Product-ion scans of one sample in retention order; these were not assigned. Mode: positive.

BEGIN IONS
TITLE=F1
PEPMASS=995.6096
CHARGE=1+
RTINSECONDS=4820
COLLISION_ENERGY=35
325.789 13
354.295 11
518.560 27
540.543 17
549.385 64
577.326 34
614.210 100
660.450 17
832.848 33
942.308 78
980.172 41
END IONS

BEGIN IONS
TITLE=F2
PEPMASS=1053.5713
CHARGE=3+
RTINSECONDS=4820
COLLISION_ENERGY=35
980.273 8
1833.948 9
1840.343 7
1859.501 22
1895.304 7
1905.497 56
1908.982 63
1912.198 9
1919.627 12
1948.800 19
1954.419 16
1958.250 30
1967.781 18
1983.410 11
1985.116 100
1987.788 11
1992.155 22
1994.356 15
1995.087 18
1996.348 8
1998.799 45
1999.658 24
END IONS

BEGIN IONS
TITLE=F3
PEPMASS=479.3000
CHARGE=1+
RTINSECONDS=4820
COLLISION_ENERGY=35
263.242 3
337.278 34
338.392 58
417.368 4
418.162 3
460.236 62
461.336 100
END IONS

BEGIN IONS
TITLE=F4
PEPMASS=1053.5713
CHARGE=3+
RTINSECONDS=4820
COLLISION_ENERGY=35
1743.077 3
1870.956 6
1887.746 4
1906.633 27
1920.677 9
1928.666 3
1929.508 33
1938.979 3
1942.744 9
1948.479 4
1949.260 15
1952.242 8
1954.772 100
1959.084 6
1971.967 3
1979.324 12
1986.182 7
1988.168 3
1993.594 5
1994.281 13
1995.169 23
1996.651 3
END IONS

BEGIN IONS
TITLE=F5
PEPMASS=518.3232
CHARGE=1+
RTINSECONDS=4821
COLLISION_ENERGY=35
184.024 17
500.447 100
501.396 39
END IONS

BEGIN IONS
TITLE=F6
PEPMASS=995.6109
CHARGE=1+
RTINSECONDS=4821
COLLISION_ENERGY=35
376.232 25
441.433 14
459.480 15
480.407 8
483.975 8
507.723 9
518.338 37
603.281 36
645.693 23
671.974 17
677.544 13
735.690 14
758.428 28
800.921 18
848.613 8
879.636 26
890.817 15
936.059 9
936.802 10
965.183 100
976.609 35
978.767 27
END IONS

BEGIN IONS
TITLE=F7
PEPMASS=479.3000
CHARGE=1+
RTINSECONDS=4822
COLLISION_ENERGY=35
264.260 2
337.346 23
338.390 57
418.076 5
460.474 38
461.273 100
END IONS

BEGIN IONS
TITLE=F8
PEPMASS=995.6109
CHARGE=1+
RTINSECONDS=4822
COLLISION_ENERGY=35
312.020 9
358.348 8
421.425 6
441.200 17
518.242 59
553.752 8
671.617 21
685.383 30
689.552 9
706.723 19
735.761 11
737.604 15
766.339 7
784.844 10
863.793 7
865.345 18
881.660 10
925.635 55
939.325 12
974.148 29
977.887 100
978.790 61
END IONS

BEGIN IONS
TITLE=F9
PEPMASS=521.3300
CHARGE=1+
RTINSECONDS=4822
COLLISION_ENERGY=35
184.021 8
185.116 9
186.053 5
187.108 4
500.276 4
501.442 14
502.399 76
503.430 100
END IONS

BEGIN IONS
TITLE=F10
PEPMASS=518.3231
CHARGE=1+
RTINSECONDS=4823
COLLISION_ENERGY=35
184.008 17
500.340 100
END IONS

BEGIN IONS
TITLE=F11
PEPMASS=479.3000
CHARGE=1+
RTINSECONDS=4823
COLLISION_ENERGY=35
337.333 38
338.402 53
417.227 4
418.236 3
460.269 61
461.313 100
END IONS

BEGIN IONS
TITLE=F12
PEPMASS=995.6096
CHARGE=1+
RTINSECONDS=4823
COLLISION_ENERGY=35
345.272 30
518.599 100
519.876 31
521.721 31
613.347 35
685.435 46
768.525 35
794.619 24
825.643 37
841.313 45
865.133 13
865.812 19
882.862 20
897.639 19
899.077 48
902.624 21
903.764 34
939.893 14
946.405 25
954.919 33
977.579 19
978.589 77
END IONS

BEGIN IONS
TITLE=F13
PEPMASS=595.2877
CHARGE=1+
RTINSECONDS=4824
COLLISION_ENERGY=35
252.909 13
260.274 38
317.282 6
322.095 13
334.837 12
338.269 8
352.263 7
368.323 6
415.271 8
463.247 9
478.360 8
498.077 17
505.823 7
508.861 13
523.742 9
532.146 13
544.899 9
559.286 21
560.564 6
577.291 100
579.592 14
585.456 8
END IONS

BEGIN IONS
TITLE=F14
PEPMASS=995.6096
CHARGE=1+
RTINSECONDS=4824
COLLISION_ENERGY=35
342.118 33
425.383 27
452.310 34
462.505 57
480.478 85
500.407 32
507.226 23
517.894 31
518.589 95
519.526 60
714.600 46
774.942 45
797.699 32
806.561 52
921.744 45
928.574 35
936.590 28
937.602 35
943.101 25
978.638 87
979.559 100
981.291 27
END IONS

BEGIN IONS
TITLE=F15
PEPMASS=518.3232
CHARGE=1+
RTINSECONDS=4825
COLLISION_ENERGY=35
184.048 16
500.369 100
END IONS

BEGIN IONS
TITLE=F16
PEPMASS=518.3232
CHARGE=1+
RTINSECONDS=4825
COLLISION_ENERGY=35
183.966 15
185.064 6
186.082 3
501.441 56
502.404 100
END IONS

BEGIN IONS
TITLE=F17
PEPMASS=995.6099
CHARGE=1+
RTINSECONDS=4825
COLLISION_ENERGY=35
354.328 47
441.457 23
486.213 16
501.355 15
518.390 24
519.501 13
650.002 29
681.133 20
685.362 83
702.583 15
723.760 25
734.378 24
801.373 31
831.495 19
874.467 53
881.231 17
897.879 18
935.495 27
977.463 26
978.835 100
979.449 12
980.176 51
END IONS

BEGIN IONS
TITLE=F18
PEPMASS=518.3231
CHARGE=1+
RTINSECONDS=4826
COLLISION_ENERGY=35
184.054 13
500.362 100
END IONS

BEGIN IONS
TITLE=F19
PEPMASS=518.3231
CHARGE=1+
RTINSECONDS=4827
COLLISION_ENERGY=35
184.048 12
185.026 4
186.079 3
501.427 22
502.396 100
END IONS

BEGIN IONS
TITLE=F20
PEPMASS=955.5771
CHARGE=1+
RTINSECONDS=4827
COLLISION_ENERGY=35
337.196 10
460.296 11
478.235 100
889.601 2
END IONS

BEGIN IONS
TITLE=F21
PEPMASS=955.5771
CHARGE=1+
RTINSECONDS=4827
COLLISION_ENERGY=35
319.247 2
337.035 12
418.067 3
460.421 6
461.539 2
478.306 100
479.232 99
520.363 3
630.499 4
707.595 2
751.647 8
782.123 4
802.737 5
894.774 8
897.945 5
917.110 7
938.778 13
END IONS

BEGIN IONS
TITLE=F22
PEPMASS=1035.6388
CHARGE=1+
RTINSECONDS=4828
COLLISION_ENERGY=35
500.397 32
518.374 100
532.444 7
621.330 10
976.593 3
END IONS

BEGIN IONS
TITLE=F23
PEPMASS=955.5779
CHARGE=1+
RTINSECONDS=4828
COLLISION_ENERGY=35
337.368 5
417.467 2
460.187 8
478.228 100
936.580 3
END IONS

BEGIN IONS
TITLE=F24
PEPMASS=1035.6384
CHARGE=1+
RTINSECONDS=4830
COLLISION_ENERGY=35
500.417 43
518.354 100
532.402 7
621.322 12
END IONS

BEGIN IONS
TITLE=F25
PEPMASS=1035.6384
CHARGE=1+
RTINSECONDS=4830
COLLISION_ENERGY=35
500.386 34
501.511 8
518.376 100
519.478 22
532.331 7
621.284 13
622.334 2
END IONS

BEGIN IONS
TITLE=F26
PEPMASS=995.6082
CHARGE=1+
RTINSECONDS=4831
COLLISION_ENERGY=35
414.968 25
462.127 22
480.375 76
494.398 41
500.443 51
518.531 44
583.579 28
643.619 18
671.515 22
763.853 49
781.867 17
893.409 18
900.599 17
910.161 30
910.792 34
936.449 60
958.281 19
959.032 41
966.416 39
979.037 68
979.757 42
983.391 100
END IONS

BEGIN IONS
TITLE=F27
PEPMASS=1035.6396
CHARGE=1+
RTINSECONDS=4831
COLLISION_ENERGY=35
500.451 32
518.378 100
532.514 7
621.299 10
976.675 2
END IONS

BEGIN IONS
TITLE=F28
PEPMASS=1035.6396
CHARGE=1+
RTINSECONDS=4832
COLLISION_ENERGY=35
500.440 32
501.419 9
518.395 100
519.469 27
532.478 7
621.307 14
622.548 4
END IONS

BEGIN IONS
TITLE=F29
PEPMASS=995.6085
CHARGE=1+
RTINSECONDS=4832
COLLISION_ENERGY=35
398.242 16
462.488 8
480.452 100
518.403 41
557.266 11
577.290 15
621.359 19
642.198 12
653.469 13
699.225 8
703.358 21
768.836 23
828.700 28
834.680 14
862.797 30
866.617 24
900.602 16
936.625 16
938.567 20
961.808 38
978.924 24
979.747 17
END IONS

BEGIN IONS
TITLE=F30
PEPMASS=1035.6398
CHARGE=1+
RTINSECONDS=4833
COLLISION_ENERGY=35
500.417 33
501.452 9
518.350 100
519.449 36
532.337 3
533.357 2
621.231 10
622.380 6
END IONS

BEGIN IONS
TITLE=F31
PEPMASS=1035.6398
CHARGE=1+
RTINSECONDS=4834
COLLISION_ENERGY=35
500.409 29
501.348 29
502.469 13
518.424 95
519.399 100
520.382 38
532.398 3
533.494 10
534.290 2
621.414 2
622.292 17
623.460 4
945.967 3
1022.656 2
END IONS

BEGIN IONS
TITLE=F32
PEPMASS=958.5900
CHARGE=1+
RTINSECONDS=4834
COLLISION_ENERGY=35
302.966 4
338.108 6
460.214 14
461.342 26
462.714 16
478.184 8
479.408 100
480.506 22
481.330 38
542.073 4
595.457 22
770.366 3
827.677 6
844.342 7
897.882 14
914.462 12
END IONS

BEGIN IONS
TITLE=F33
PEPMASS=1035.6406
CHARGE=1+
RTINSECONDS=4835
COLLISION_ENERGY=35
443.524 2
499.995 4
500.736 28
501.521 50
502.344 12
518.413 66
519.437 100
520.449 67
532.587 21
533.559 4
621.293 8
622.446 6
623.309 12
1002.842 7
END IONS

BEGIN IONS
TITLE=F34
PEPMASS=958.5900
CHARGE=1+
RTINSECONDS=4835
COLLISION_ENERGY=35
439.743 6
460.439 8
461.342 17
462.291 10
463.222 6
478.352 54
479.247 53
480.262 100
481.010 4
565.371 18
696.564 10
739.577 3
826.610 29
838.183 10
898.880 5
901.681 14
910.203 18
940.592 15
END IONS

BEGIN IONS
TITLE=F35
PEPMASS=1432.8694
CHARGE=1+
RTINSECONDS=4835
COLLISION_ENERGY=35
790.796 70
793.841 100
END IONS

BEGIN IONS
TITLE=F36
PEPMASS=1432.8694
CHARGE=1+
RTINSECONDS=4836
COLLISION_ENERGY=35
735.918 7
935.653 100
1382.589 7
END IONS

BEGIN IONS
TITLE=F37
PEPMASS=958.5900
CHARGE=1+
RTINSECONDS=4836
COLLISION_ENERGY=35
332.123 11
461.450 6
462.792 16
478.201 39
479.310 46
480.426 100
481.561 27
542.224 8
550.081 3
552.254 4
630.133 20
842.840 9
874.683 11
878.392 8
895.813 10
939.753 9
940.742 16
END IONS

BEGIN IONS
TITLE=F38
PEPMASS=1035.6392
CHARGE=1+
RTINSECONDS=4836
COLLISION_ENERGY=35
500.773 25
501.560 57
518.322 23
519.369 97
520.221 100
753.666 18
982.351 14
END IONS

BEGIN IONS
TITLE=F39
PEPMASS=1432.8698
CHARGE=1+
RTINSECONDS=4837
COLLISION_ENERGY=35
846.546 33
1155.407 81
1296.197 100
1328.845 96
1333.694 22
END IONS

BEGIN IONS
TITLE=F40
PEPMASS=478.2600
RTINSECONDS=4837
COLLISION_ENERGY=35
263.275 3
337.386 51
417.109 4
460.245 100
END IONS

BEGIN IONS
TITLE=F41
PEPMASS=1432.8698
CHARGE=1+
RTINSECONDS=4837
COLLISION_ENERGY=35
672.484 55
1266.071 100
END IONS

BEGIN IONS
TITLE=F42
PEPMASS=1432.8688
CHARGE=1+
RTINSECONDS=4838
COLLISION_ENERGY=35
951.813 33
1053.683 44
1202.675 21
1250.377 20
1412.561 100
END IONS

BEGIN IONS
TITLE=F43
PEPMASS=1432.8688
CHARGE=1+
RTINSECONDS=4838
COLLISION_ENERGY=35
427.330 65
695.414 80
737.559 35
983.070 80
1169.817 79
1231.112 100
1247.731 66
1415.997 28
END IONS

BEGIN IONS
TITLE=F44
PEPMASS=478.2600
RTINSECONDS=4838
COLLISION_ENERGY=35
263.331 3
337.299 47
417.114 4
460.286 100
END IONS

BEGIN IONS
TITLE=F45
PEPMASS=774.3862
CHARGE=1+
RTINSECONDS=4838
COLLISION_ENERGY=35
263.212 4
337.244 16
347.140 2
365.204 38
410.291 19
494.328 4
512.297 100
756.097 7
END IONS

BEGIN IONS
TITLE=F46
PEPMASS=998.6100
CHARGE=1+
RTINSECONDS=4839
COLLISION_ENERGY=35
404.896 12
480.358 9
494.659 34
500.549 35
518.448 71
519.571 20
520.186 16
583.325 11
607.703 10
618.203 10
648.768 41
683.420 47
704.328 10
737.229 23
739.589 9
789.348 11
827.987 30
845.860 31
850.081 58
919.629 62
939.698 11
980.230 100
END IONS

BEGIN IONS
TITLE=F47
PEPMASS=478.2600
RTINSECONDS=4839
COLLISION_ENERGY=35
263.186 3
337.346 50
417.147 4
460.289 100
END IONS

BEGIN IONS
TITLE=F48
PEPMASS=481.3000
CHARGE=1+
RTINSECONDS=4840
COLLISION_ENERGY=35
338.330 15
339.297 12
340.422 25
350.294 4
420.175 2
461.493 10
462.254 25
463.315 100
END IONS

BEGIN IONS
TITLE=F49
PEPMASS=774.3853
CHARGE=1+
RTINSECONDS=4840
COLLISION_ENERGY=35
245.128 4
337.230 8
347.235 10
365.195 26
410.317 23
494.271 5
512.298 100
756.417 4
END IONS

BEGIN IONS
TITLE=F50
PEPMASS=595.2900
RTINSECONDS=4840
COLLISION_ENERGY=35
260.099 6
279.349 13
335.361 39
384.934 10
426.336 18
462.371 10
478.476 10
524.410 19
572.781 20
577.280 100
585.559 11
END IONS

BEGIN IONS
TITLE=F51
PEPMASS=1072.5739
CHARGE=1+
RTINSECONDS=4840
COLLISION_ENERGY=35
508.047 39
675.943 84
678.085 100
1006.643 69
1032.963 65
1053.923 56
1060.424 43
END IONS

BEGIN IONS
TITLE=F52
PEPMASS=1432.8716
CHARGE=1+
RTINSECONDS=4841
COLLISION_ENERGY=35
966.207 41
1137.149 100
END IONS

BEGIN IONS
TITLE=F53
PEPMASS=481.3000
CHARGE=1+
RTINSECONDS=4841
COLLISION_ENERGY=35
335.407 5
337.368 5
338.381 14
339.301 19
350.296 3
358.380 2
420.093 4
461.456 6
462.559 32
463.368 100
END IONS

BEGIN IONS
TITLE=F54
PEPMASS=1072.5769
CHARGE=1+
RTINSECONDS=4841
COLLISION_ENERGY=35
433.908 8
564.678 58
632.367 20
653.280 16
679.807 8
685.613 19
714.354 20
752.598 10
811.037 10
984.646 100
1036.541 14
END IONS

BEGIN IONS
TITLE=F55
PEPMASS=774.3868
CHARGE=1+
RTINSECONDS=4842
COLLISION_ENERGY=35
337.369 7
365.161 28
410.031 20
512.277 100
660.062 5
756.331 3
END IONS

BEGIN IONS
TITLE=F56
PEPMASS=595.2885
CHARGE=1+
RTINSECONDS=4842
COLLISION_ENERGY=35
260.172 11
261.158 9
299.362 18
306.145 3
317.324 3
335.368 100
368.413 5
383.416 5
384.226 10
396.917 4
425.917 4
471.501 22
486.834 7
506.993 4
521.338 3
531.235 4
558.278 5
559.278 20
567.519 5
577.232 21
577.908 3
586.051 3
END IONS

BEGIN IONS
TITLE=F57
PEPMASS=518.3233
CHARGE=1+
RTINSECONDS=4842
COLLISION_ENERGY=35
183.999 17
500.406 100
501.385 24
END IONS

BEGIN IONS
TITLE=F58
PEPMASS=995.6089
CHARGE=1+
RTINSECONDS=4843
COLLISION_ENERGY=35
518.546 32
522.545 18
579.450 22
777.625 18
813.939 76
856.826 82
873.581 100
930.580 40
934.144 72
934.764 95
935.719 27
937.722 90
952.213 61
977.764 50
END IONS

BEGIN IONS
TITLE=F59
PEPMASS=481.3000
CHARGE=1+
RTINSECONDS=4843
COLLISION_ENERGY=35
184.198 2
246.794 2
337.244 3
338.362 16
339.413 21
350.265 2
420.033 4
437.045 2
461.318 10
462.549 13
463.238 100
END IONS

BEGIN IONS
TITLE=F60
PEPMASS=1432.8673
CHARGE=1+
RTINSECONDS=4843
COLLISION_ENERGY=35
486.760 42
662.697 100
697.800 30
925.386 45
1415.915 54
END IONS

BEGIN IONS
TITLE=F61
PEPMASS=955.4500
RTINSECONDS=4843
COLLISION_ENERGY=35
337.418 12
460.227 14
478.205 100
937.215 2
END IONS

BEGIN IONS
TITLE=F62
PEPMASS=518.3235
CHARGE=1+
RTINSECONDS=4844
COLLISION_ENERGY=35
184.014 18
500.410 100
501.424 29
END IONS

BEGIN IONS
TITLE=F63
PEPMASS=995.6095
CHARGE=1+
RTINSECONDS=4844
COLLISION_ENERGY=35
293.951 20
518.683 23
694.329 10
719.245 18
809.746 9
837.399 9
872.156 34
916.726 13
921.701 24
925.558 23
934.073 100
951.732 8
976.376 21
977.503 13
END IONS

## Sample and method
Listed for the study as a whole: food metagenome, blank sample
Acquired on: LTQ-FT (Thermo Fisher Scientific)
Sample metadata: food: Natto; organism: food metagenome
Title: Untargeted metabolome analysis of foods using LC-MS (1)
